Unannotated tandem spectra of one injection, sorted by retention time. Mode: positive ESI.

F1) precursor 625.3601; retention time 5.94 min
{459.237[100%] 293.153[37%] 311.163[35%] 460.237[34%] 283.167[26%] 267.179[21%] 223.103[21%] 295.166[20%] 163.079[19%] 253.125[18%] 175.110[17%] 181.098[16%] 126.054[16%] 173.094[16%] 181.084[15%] 265.160[15%] 266.161[15%] 147.082[14%] 171.119[14%] 235.110[14%] 225.118[13%] 195.114[13%]}

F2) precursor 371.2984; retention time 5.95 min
{200.129[100%] 182.119[93%] 164.107[25%] 155.108[25%] 242.138[24%] 136.113[13%] 183.119[12%] 312.252[11%] 201.133[10%] 354.262[7%] 165.091[4%] 159.119[4%] 137.120[4%] 371.293[3%] 165.108[3%] 137.096[3%] 121.099[2%] 243.143[2%] 313.256[2%]}

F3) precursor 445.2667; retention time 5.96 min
{269.191[100%] 251.179[27%] 270.194[25%] 297.186[24%] 357.243[19%] 279.174[13%] 189.129[8%] 298.189[8%] 135.118[7%] 252.185[7%] 385.236[5%] 173.134[5%] 175.112[4%] 209.136[4%] 107.048[4%] 241.194[4%] 241.157[4%] 315.195[3%] 427.244[3%] 195.119[3%] 367.229[3%] 255.138[3%]}

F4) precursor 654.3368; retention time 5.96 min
{124.039[100%] 175.112[82%] 265.160[33%] 173.095[32%] 295.171[30%] 277.158[28%] 247.150[21%] 418.203[17%] 88.076[17%] 106.027[14%] 249.165[14%] 506.250[13%] 235.149[13%] 176.116[11%] 400.184[11%] 267.174[10%] 524.264[10%] 436.209[10%] 239.144[9%] 197.134[8%] 223.148[8%] 237.166[8%]}

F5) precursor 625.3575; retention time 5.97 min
{295.172[100%] 459.234[94%] 293.158[50%] 265.160[46%] 253.161[46%] 175.111[37%] 163.078[35%] 311.166[35%] 235.151[33%] 253.125[32%] 102.089[32%] 195.116[31%] 296.179[29%] 297.191[29%] 283.173[25%] 417.205[22%] 263.142[21%] 285.182[20%] 237.163[19%] 355.180[18%] 223.113[17%] 207.121[17%]}

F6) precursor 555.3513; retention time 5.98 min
{295.171[100%] 267.175[44%] 313.179[25%] 227.107[16%] 296.182[16%] 277.160[14%] 211.115[13%] 296.176[12%] 268.178[10%] 225.130[9%] 253.121[8%] 314.181[8%] 121.102[6%] 107.048[6%] 239.105[6%] 355.191[6%] 149.094[6%] 197.132[6%] 199.115[5%] 221.136[5%] 237.125[5%] 239.175[5%]}

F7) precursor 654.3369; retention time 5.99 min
{175.113[100%] 124.040[85%] 265.160[34%] 295.170[30%] 173.097[25%] 418.198[21%] 277.159[20%] 247.150[14%] 235.152[13%] 506.253[13%] 176.117[12%] 249.164[11%] 106.029[10%] 400.190[10%] 267.176[9%] 443.241[9%] 88.075[9%] 383.223[8%] 239.146[8%] 125.046[8%] 436.208[8%] 233.126[8%]}

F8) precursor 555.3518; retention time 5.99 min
{295.171[100%] 267.176[40%] 313.179[36%] 296.172[22%] 227.109[13%] 277.159[11%] 285.185[9%] 239.141[9%] 239.182[8%] 268.175[7%] 197.134[7%] 93.069[7%] 121.101[7%] 199.116[6%] 239.106[6%] 253.129[6%] 211.118[6%] 355.188[5%] 249.162[5%] 313.213[5%] 209.131[5%] 252.186[5%]}

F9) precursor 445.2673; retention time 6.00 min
{269.190[100%] 251.185[26%] 297.186[23%] 270.194[23%] 295.170[15%] 279.177[15%] 357.238[13%] 135.119[10%] 253.159[9%] 133.102[9%] 189.132[8%] 296.171[8%] 237.120[8%] 267.172[7%] 175.111[5%] 265.166[5%] 223.117[5%] 107.051[5%] 385.241[4%] 95.088[4%] 237.165[4%] 427.256[4%]}

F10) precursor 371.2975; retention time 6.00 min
{200.129[100%] 182.119[75%] 242.141[23%] 164.108[21%] 155.108[16%] 312.252[16%] 136.114[16%] 201.133[12%] 183.121[8%] 354.261[7%] 313.256[6%] 243.143[4%] 165.113[3%] 137.099[3%] 156.110[2%] 165.089[2%]}

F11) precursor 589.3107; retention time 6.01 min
{293.155[100%] 265.160[55%] 295.170[51%] 263.144[50%] 311.165[27%] 267.175[22%] 251.146[22%] 381.206[21%] 294.156[21%] 235.150[20%] 353.174[19%] 283.171[19%] 253.159[19%] 237.165[19%] 223.151[18%] 173.096[15%] 221.135[12%] 281.154[12%] 275.144[12%] 195.120[11%] 313.179[11%] 133.102[11%]}

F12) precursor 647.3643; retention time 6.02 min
{295.166[100%] 265.160[81%] 559.222[78%] 253.162[69%] 195.121[65%] 133.103[63%] 237.159[63%] 267.173[58%] 519.270[48%] 277.160[41%] 114.091[41%] 587.260[41%] 353.173[40%] 225.160[38%] 537.244[37%] 225.126[35%] 266.155[34%] 539.202[32%] 105.036[32%] 196.119[31%] 314.182[31%] 157.103[29%]}

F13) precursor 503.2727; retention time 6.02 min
{295.170[100%] 267.176[43%] 296.174[26%] 313.179[24%] 237.166[22%] 133.103[20%] 265.160[18%] 253.160[18%] 355.191[18%] 443.240[14%] 277.159[14%] 383.222[12%] 225.130[11%] 268.180[10%] 211.113[9%] 249.164[7%] 327.197[7%] 195.116[7%] 314.185[6%] 281.191[6%] 175.113[6%] 209.132[6%]}

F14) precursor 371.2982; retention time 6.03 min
{200.129[100%] 182.119[95%] 242.140[31%] 155.108[20%] 312.253[18%] 136.113[18%] 164.107[17%] 201.132[11%] 354.262[8%] 183.120[7%] 243.142[5%] 137.096[4%] 165.111[3%] 313.256[3%] 121.103[2%]}

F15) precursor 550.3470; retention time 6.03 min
{297.186[100%] 269.191[53%] 279.175[51%] 209.133[51%] 161.133[50%] 251.181[43%] 315.196[42%] 385.236[31%] 298.189[20%] 227.144[19%] 533.309[15%] 173.097[14%] 473.288[14%] 237.128[13%] 270.195[13%] 225.129[12%] 107.049[12%] 255.138[11%] 241.195[11%] 280.179[10%] 252.182[10%] 255.176[10%]}

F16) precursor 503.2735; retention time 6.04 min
{295.170[100%] 267.175[43%] 296.173[23%] 313.181[22%] 237.166[22%] 265.160[20%] 253.158[19%] 355.191[17%] 133.102[15%] 277.161[13%] 383.220[12%] 443.241[12%] 225.162[9%] 225.128[8%] 327.195[8%] 209.131[8%] 373.199[7%] 177.129[7%] 268.178[7%] 297.184[7%] 195.117[6%] 356.191[6%]}

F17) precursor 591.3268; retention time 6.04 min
{295.170[100%] 267.176[50%] 253.161[47%] 265.160[34%] 237.165[29%] 133.102[26%] 313.180[25%] 293.153[24%] 355.191[22%] 195.117[21%] 296.174[21%] 277.159[16%] 223.150[15%] 263.142[14%] 225.128[13%] 285.185[13%] 383.220[13%] 249.166[12%] 211.112[12%] 294.155[11%] 235.149[11%] 225.163[11%]}

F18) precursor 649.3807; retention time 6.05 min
{295.173[100%] 647.283[74%] 557.222[51%] 88.075[42%] 295.200[36%] 355.191[35%] 335.179[34%] 105.033[33%] 133.099[30%] 277.154[30%] 313.182[29%] 175.112[29%] 537.247[28%] 238.173[26%] 296.165[26%] 285.203[25%] 235.155[25%] 207.123[24%] 265.161[24%] 105.070[21%] 253.160[20%] 383.218[20%]}

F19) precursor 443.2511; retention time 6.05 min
{295.170[100%] 267.176[41%] 133.102[24%] 253.159[21%] 296.173[19%] 355.192[19%] 237.166[17%] 265.159[14%] 277.159[12%] 285.186[11%] 195.118[11%] 313.179[11%] 249.165[11%] 269.189[10%] 268.175[10%] 225.166[10%] 225.128[10%] 209.134[10%] 181.101[9%] 297.185[8%] 383.220[8%] 253.124[8%]}

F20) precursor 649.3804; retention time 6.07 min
{295.173[100%] 355.189[45%] 133.101[38%] 267.176[33%] 195.120[31%] 253.161[31%] 383.227[26%] 647.277[23%] 313.180[19%] 265.164[19%] 503.261[18%] 277.157[18%] 296.174[18%] 311.167[17%] 263.157[16%] 293.159[15%] 177.127[14%] 443.245[13%] 124.038[13%] 181.106[12%] 335.158[12%] 478.220[12%]}

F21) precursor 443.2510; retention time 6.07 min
{295.170[100%] 267.176[43%] 133.102[35%] 253.159[30%] 237.164[25%] 296.174[23%] 195.119[17%] 355.192[17%] 265.160[16%] 313.181[16%] 277.158[16%] 249.165[12%] 285.186[12%] 268.179[12%] 165.092[12%] 181.103[10%] 225.128[9%] 223.148[9%] 209.134[9%] 225.165[9%] 383.222[9%] 327.195[9%]}

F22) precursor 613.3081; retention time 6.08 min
{295.170[100%] 525.244[48%] 267.174[45%] 133.101[32%] 253.159[29%] 503.264[28%] 265.159[27%] 237.165[26%] 296.174[24%] 553.278[23%] 313.182[22%] 377.171[21%] 195.119[17%] 383.220[14%] 611.282[14%] 355.190[12%] 211.114[11%] 225.130[11%] 551.255[11%] 225.163[11%] 443.247[11%] 277.159[9%]}

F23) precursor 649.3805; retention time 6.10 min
{267.179[100%] 295.169[90%] 647.283[51%] 253.161[47%] 503.270[39%] 237.168[32%] 313.184[31%] 296.181[31%] 133.102[28%] 88.075[26%] 195.116[25%] 175.127[22%] 355.195[21%] 293.153[20%] 225.131[19%] 235.148[19%] 124.038[19%] 283.167[17%] 373.201[16%] 443.256[14%] 267.209[14%] 193.101[14%]}

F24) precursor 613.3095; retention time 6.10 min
{295.169[100%] 267.176[44%] 525.243[41%] 503.264[26%] 265.161[26%] 133.102[23%] 296.176[23%] 237.165[23%] 313.179[21%] 253.160[21%] 355.190[19%] 553.276[18%] 377.173[17%] 195.116[16%] 285.190[13%] 225.167[12%] 277.159[11%] 383.222[11%] 225.128[11%] 443.244[10%] 268.179[10%] 526.254[9%]}

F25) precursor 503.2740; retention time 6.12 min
{295.170[100%] 267.175[42%] 313.181[22%] 253.159[21%] 237.165[21%] 296.173[20%] 355.190[20%] 265.159[18%] 133.102[17%] 277.160[15%] 383.221[14%] 443.243[13%] 225.128[9%] 177.128[9%] 195.118[8%] 268.179[8%] 225.164[7%] 327.197[7%] 297.184[6%] 373.202[6%] 209.133[6%] 253.124[5%]}

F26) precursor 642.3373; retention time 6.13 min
{295.171[100%] 267.176[38%] 253.159[26%] 355.192[24%] 296.174[23%] 237.164[23%] 133.102[21%] 285.185[20%] 537.247[19%] 477.228[19%] 313.179[15%] 265.159[14%] 277.159[14%] 105.033[12%] 195.119[10%] 417.207[9%] 327.197[8%] 225.164[7%] 249.164[7%] 211.115[7%] 314.183[6%] 252.152[6%]}

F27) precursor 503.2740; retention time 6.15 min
{295.170[100%] 267.175[46%] 253.160[22%] 313.180[21%] 296.173[20%] 355.191[20%] 265.160[19%] 237.165[19%] 133.102[19%] 277.159[15%] 383.221[13%] 443.242[13%] 268.178[10%] 225.129[8%] 195.119[8%] 225.165[8%] 327.196[7%] 177.129[7%] 297.183[7%] 211.113[6%] 253.124[6%] 373.200[6%]}

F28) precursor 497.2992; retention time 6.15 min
{313.181[100%] 295.170[49%] 149.097[24%] 314.184[19%] 267.175[15%] 107.049[11%] 296.176[10%] 277.159[9%] 285.185[8%] 225.128[8%] 193.088[8%] 331.192[7%] 251.144[7%] 249.165[6%] 211.114[6%] 159.083[5%] 253.123[5%] 239.145[5%] 175.078[5%] 207.119[5%] 171.081[4%] 209.098[4%]}

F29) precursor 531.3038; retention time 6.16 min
{295.172[100%] 267.177[57%] 265.160[40%] 293.156[25%] 383.221[24%] 313.181[24%] 253.160[23%] 237.162[21%] 277.159[20%] 443.238[18%] 283.168[18%] 175.116[18%] 296.174[17%] 266.163[16%] 225.166[15%] 297.181[15%] 223.150[14%] 195.119[14%] 311.168[13%] 223.116[13%] 133.101[12%] 181.102[12%]}

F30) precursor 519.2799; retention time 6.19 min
{353.172[100%] 354.176[23%] 335.161[10%] 295.168[4%] 336.164[2%]}

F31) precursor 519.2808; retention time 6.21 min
{353.172[100%] 354.175[23%] 335.167[10%] 295.170[5%] 355.186[3%] 336.162[2%] 267.185[2%] 353.242[2%]}

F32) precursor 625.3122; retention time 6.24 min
{295.170[100%] 235.150[50%] 267.175[46%] 253.160[42%] 237.164[32%] 265.160[31%] 195.119[23%] 355.188[22%] 296.175[19%] 277.159[16%] 253.122[15%] 268.178[14%] 133.102[14%] 285.192[13%] 225.165[13%] 105.034[12%] 313.181[12%] 254.164[12%] 249.165[11%] 564.294[10%] 211.113[10%] 209.133[9%]}

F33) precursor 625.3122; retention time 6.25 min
{295.171[100%] 267.176[55%] 235.150[51%] 253.160[48%] 265.161[33%] 296.173[27%] 355.189[25%] 133.102[23%] 237.165[23%] 195.119[21%] 313.184[19%] 277.159[18%] 285.185[18%] 225.167[16%] 236.155[16%] 105.033[15%] 253.120[14%] 211.113[14%] 249.163[14%] 124.039[11%] 223.150[11%] 181.102[11%]}

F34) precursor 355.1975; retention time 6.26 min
{295.171[100%] 195.120[70%] 165.094[56%] 265.160[56%] 267.173[54%] 133.102[42%] 253.157[37%] 225.165[30%] 133.066[28%] 237.164[23%] 181.103[23%] 249.167[20%] 183.115[18%] 209.136[18%] 313.181[17%] 196.121[16%] 296.170[16%] 277.155[14%] 223.129[13%] 225.130[13%] 145.101[13%] 224.159[11%]}

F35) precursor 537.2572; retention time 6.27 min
{295.170[100%] 267.177[48%] 133.102[35%] 237.166[34%] 265.160[27%] 313.182[24%] 356.195[24%] 355.189[24%] 105.034[23%] 253.122[21%] 357.188[19%] 253.156[19%] 225.162[18%] 296.178[17%] 177.128[15%] 477.222[11%] 522.288[10%] 249.162[9%] 266.169[8%] 235.156[8%] 225.132[8%] 149.098[8%]}

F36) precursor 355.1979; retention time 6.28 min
{295.170[100%] 195.118[88%] 267.178[63%] 265.163[58%] 237.164[53%] 165.090[52%] 133.067[44%] 181.102[37%] 133.100[25%] 225.164[23%] 209.133[23%] 266.162[23%] 296.170[23%] 253.160[22%] 225.126[20%] 223.148[20%] 224.157[19%] 268.181[18%] 223.112[18%] 237.129[17%] 149.098[17%] 105.070[15%]}

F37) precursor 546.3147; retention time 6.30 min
{245.156[100%] 295.169[24%] 293.154[17%] 246.160[17%] 263.144[16%] 381.207[13%] 265.162[11%] 267.175[9%] 253.161[8%] 237.166[8%] 311.165[7%] 469.257[7%] 351.193[6%] 313.186[6%] 133.102[6%] 529.283[6%] 277.161[5%] 294.161[5%] 251.145[5%] 247.154[5%] 383.220[5%] 382.210[5%]}

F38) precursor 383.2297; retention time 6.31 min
{295.171[100%] 265.160[74%] 267.180[19%] 194.117[18%] 223.113[18%] 253.158[15%] 133.104[13%] 266.159[13%] 296.177[12%] 383.229[11%] 195.120[9%] 223.154[8%] 264.145[8%] 207.117[7%] 381.331[7%] 225.129[7%] 295.224[7%] 251.147[6%] 313.184[6%] 237.163[6%] 249.166[6%] 183.115[6%]}

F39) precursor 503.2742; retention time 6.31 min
{295.171[100%] 267.176[50%] 237.165[27%] 296.174[23%] 313.181[23%] 265.161[22%] 253.160[21%] 355.191[21%] 133.102[20%] 277.160[16%] 383.222[14%] 443.244[14%] 268.179[10%] 225.130[10%] 327.197[8%] 195.119[8%] 177.128[8%] 225.165[8%] 253.124[7%] 211.114[6%] 373.201[6%] 297.183[6%]}

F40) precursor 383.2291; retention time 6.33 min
{265.161[100%] 295.171[63%] 296.175[21%] 237.166[21%] 267.173[19%] 253.159[13%] 266.165[12%] 223.113[11%] 263.145[10%] 194.127[9%] 222.114[9%] 194.111[9%] 166.121[9%] 313.181[8%] 225.129[7%] 235.151[7%] 209.130[7%] 195.119[7%] 133.099[6%] 238.168[6%] 253.127[6%] 181.100[6%]}

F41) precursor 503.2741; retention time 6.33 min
{295.171[100%] 267.176[49%] 237.166[24%] 313.181[24%] 133.102[22%] 296.174[22%] 265.159[21%] 253.160[21%] 355.190[18%] 277.160[16%] 383.223[13%] 443.243[12%] 268.178[10%] 225.129[9%] 327.196[9%] 195.118[7%] 297.183[7%] 177.129[7%] 209.134[6%] 225.166[6%] 253.124[6%] 211.113[6%]}

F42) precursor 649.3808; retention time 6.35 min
{295.169[100%] 293.160[56%] 355.188[43%] 237.167[42%] 267.179[42%] 195.115[35%] 313.179[33%] 253.123[32%] 277.163[30%] 273.187[29%] 253.163[27%] 175.079[23%] 133.068[20%] 95.052[20%] 336.163[20%] 225.170[20%] 235.146[20%] 165.088[19%] 239.146[19%] 211.113[18%] 503.261[18%] 209.152[18%]}

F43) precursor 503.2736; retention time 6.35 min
{295.171[100%] 267.176[51%] 237.165[24%] 253.160[23%] 313.181[22%] 296.173[21%] 265.161[21%] 355.191[20%] 133.102[17%] 277.159[14%] 383.223[12%] 443.240[11%] 268.180[11%] 327.196[10%] 195.119[9%] 225.128[8%] 297.184[7%] 373.202[7%] 253.123[7%] 225.164[7%] 211.113[7%] 209.134[6%]}

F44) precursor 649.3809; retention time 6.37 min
{295.173[100%] 88.077[53%] 253.120[52%] 265.161[44%] 263.150[41%] 283.171[39%] 235.113[33%] 313.180[33%] 124.041[25%] 293.149[24%] 383.228[24%] 296.175[24%] 647.276[23%] 221.142[23%] 369.179[19%] 249.163[18%] 247.144[18%] 211.077[17%] 237.165[17%] 267.200[17%] 381.214[17%] 175.116[17%]}

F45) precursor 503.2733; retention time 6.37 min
{295.170[100%] 267.176[57%] 133.101[26%] 253.162[23%] 237.165[22%] 296.173[22%] 265.160[20%] 313.178[19%] 277.159[16%] 355.191[15%] 443.245[11%] 225.165[10%] 225.128[10%] 327.197[10%] 383.222[10%] 268.179[9%] 253.129[9%] 297.183[8%] 177.128[8%] 195.118[7%] 285.188[7%] 373.204[7%]}

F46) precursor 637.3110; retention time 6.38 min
{293.155[100%] 265.161[49%] 263.144[47%] 311.168[27%] 173.100[18%] 283.171[18%] 221.135[15%] 294.157[14%] 235.149[14%] 251.140[14%] 247.150[13%] 367.187[13%] 381.207[12%] 223.153[11%] 281.156[10%] 275.142[9%] 105.033[9%] 266.159[7%] 515.260[7%] 233.133[7%] 312.167[7%] 264.151[6%]}

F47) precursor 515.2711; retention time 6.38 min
{293.155[100%] 265.159[73%] 311.164[64%] 263.143[61%] 313.182[46%] 223.152[46%] 283.168[45%] 173.097[42%] 515.266[31%] 295.168[29%] 251.145[28%] 235.153[24%] 312.168[23%] 223.112[23%] 367.189[22%] 266.163[22%] 109.066[19%] 281.163[16%] 381.207[16%] 275.138[15%] 353.172[15%] 455.240[15%]}

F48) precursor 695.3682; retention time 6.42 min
{124.040[100%] 247.144[29%] 175.114[23%] 209.133[19%] 551.251[19%] 249.171[17%] 219.106[16%] 270.316[16%] 381.206[15%] 309.149[15%] 106.031[15%] 397.207[14%] 175.136[14%] 197.130[14%] 135.080[13%] 223.152[13%] 295.170[13%] 277.164[13%] 488.234[13%] 237.128[12%] 370.181[12%] 235.156[12%]}

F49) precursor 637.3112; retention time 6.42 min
{293.155[100%] 265.159[47%] 263.146[43%] 311.165[35%] 173.096[23%] 251.142[19%] 283.169[19%] 247.148[19%] 294.158[18%] 381.205[17%] 275.144[16%] 223.154[16%] 221.135[16%] 235.146[13%] 367.189[11%] 281.154[10%] 264.151[9%] 266.164[9%] 224.153[8%] 124.041[8%] 223.110[8%] 195.118[7%]}

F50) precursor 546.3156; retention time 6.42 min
{263.145[100%] 293.154[68%] 381.206[60%] 265.159[33%] 469.256[29%] 351.194[28%] 264.148[24%] 311.166[21%] 107.049[21%] 295.171[19%] 247.151[18%] 281.155[16%] 275.142[15%] 294.161[15%] 251.145[15%] 382.211[12%] 173.098[12%] 235.152[11%] 233.133[10%] 266.164[10%] 221.132[8%] 223.147[8%]}

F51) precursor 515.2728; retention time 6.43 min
{293.152[100%] 311.164[63%] 265.159[54%] 313.180[52%] 295.169[45%] 173.097[38%] 283.169[32%] 251.144[28%] 263.146[28%] 294.161[22%] 267.174[22%] 325.179[20%] 223.149[20%] 314.187[20%] 367.185[19%] 296.173[16%] 275.145[16%] 237.162[16%] 281.153[16%] 441.224[15%] 454.268[15%] 266.164[15%]}

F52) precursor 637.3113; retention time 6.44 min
{293.155[100%] 265.162[40%] 263.145[38%] 311.168[32%] 235.148[21%] 264.148[15%] 381.209[14%] 223.151[14%] 251.141[13%] 415.193[12%] 221.133[12%] 294.160[11%] 367.190[11%] 283.169[11%] 247.150[11%] 266.160[10%] 105.034[10%] 181.100[10%] 275.140[10%] 281.153[9%] 515.261[9%] 173.094[8%]}

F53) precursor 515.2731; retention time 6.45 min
{313.180[100%] 293.155[71%] 265.159[59%] 295.169[47%] 311.165[39%] 283.170[39%] 263.144[38%] 515.266[30%] 251.143[28%] 513.284[26%] 296.170[23%] 223.148[22%] 173.097[22%] 235.146[21%] 267.174[19%] 314.184[19%] 441.228[17%] 294.160[17%] 381.205[16%] 211.112[16%] 195.121[14%] 281.157[13%]}

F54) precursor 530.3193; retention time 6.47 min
{313.181[100%] 314.184[20%] 295.171[19%] 123.081[8%] 267.176[7%] 513.286[5%] 277.158[4%] 296.174[4%] 355.190[3%] 251.144[3%] 285.188[3%] 253.123[2%] 225.129[2%] 315.187[2%]}

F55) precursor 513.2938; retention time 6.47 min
{313.181[100%] 295.170[35%] 293.154[32%] 314.182[23%] 265.162[20%] 251.145[18%] 267.176[18%] 283.171[14%] 123.082[12%] 263.145[10%] 311.166[10%] 223.111[7%] 247.151[7%] 296.174[7%] 277.159[6%] 211.113[6%] 253.127[5%] 173.098[5%] 453.257[5%] 237.126[5%] 237.164[5%] 221.135[4%]}

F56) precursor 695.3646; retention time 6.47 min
{124.041[100%] 400.195[93%] 293.161[57%] 551.257[51%] 247.151[49%] 173.098[42%] 249.174[41%] 143.084[39%] 277.162[39%] 197.131[37%] 249.165[35%] 370.185[33%] 552.266[31%] 381.204[30%] 203.104[30%] 265.160[28%] 219.111[28%] 295.174[26%] 175.112[24%] 96.045[23%] 270.316[22%] 205.830[22%]}

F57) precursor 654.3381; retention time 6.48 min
{293.155[100%] 265.160[40%] 263.145[35%] 311.165[26%] 381.208[24%] 294.158[21%] 251.144[15%] 515.264[15%] 367.190[15%] 173.098[14%] 283.170[14%] 415.191[13%] 235.150[13%] 223.150[12%] 247.150[9%] 275.144[9%] 281.155[9%] 441.228[8%] 105.033[8%] 266.162[8%] 221.133[7%] 264.148[7%]}

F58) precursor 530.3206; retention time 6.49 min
{313.182[100%] 314.184[24%] 295.170[18%] 123.081[7%] 513.283[7%] 267.176[7%] 296.174[4%] 277.159[4%] 355.191[3%] 285.186[3%] 225.129[3%] 315.186[2%] 514.290[2%] 251.144[2%] 249.166[2%]}

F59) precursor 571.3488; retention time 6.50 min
{313.180[100%] 569.264[72%] 308.153[57%] 364.225[31%] 513.364[18%] 311.163[17%] 97.110[17%] 314.182[15%] 185.097[15%] 295.178[14%] 187.110[14%] 247.137[14%] 229.117[13%] 283.172[13%] 309.153[12%] 382.209[11%] 95.087[11%] 325.171[11%] 195.805[10%] 109.066[10%] 144.100[10%] 312.911[10%]}

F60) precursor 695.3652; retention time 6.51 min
{106.030[100%] 124.040[92%] 265.162[67%] 277.159[54%] 175.111[53%] 293.152[47%] 166.048[39%] 551.256[36%] 249.162[28%] 247.151[23%] 219.124[21%] 358.196[21%] 130.029[20%] 181.106[20%] 335.198[19%] 370.172[19%] 267.185[18%] 313.184[18%] 235.150[18%] 173.100[17%] 249.214[15%] 295.166[15%]}

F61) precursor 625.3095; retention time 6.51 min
{295.171[100%] 267.175[55%] 565.279[39%] 237.165[36%] 253.159[33%] 313.181[24%] 265.159[20%] 133.102[19%] 105.034[19%] 566.283[17%] 235.152[16%] 195.119[15%] 293.155[15%] 296.175[15%] 263.144[15%] 505.263[15%] 277.161[14%] 383.225[13%] 417.211[13%] 285.189[13%] 225.163[12%] 253.124[9%]}

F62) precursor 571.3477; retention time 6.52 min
{569.265[100%] 308.151[68%] 313.183[43%] 270.316[22%] 133.089[21%] 263.147[20%] 88.076[19%] 295.170[19%] 253.127[18%] 314.184[17%] 253.173[15%] 179.108[14%] 371.225[14%] 569.352[13%] 383.219[10%] 569.385[10%] 293.154[9%] 277.118[8%] 341.252[8%] 553.458[8%] 265.158[8%] 223.123[8%]}

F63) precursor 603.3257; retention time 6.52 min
{293.155[100%] 263.145[42%] 265.161[41%] 311.166[28%] 251.145[20%] 235.150[18%] 381.207[17%] 88.075[17%] 247.150[16%] 294.157[16%] 223.148[16%] 283.170[15%] 353.174[14%] 281.154[12%] 275.144[12%] 221.135[10%] 264.148[10%] 173.099[10%] 266.162[9%] 249.129[8%] 131.086[7%] 441.229[6%]}

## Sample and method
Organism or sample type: Euphorbia myrsinites
Acquired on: Maxis II q-TOF
Preparation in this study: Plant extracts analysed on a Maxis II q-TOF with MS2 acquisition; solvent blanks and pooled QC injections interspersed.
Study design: Untargeted LC-MS/MS profiling of various Euphorbia species and plant parts (stems, trunks, pools) with QC and solvent blank runs. The design compares species, with no intervention.
Material: stem
Project: Various plant parts
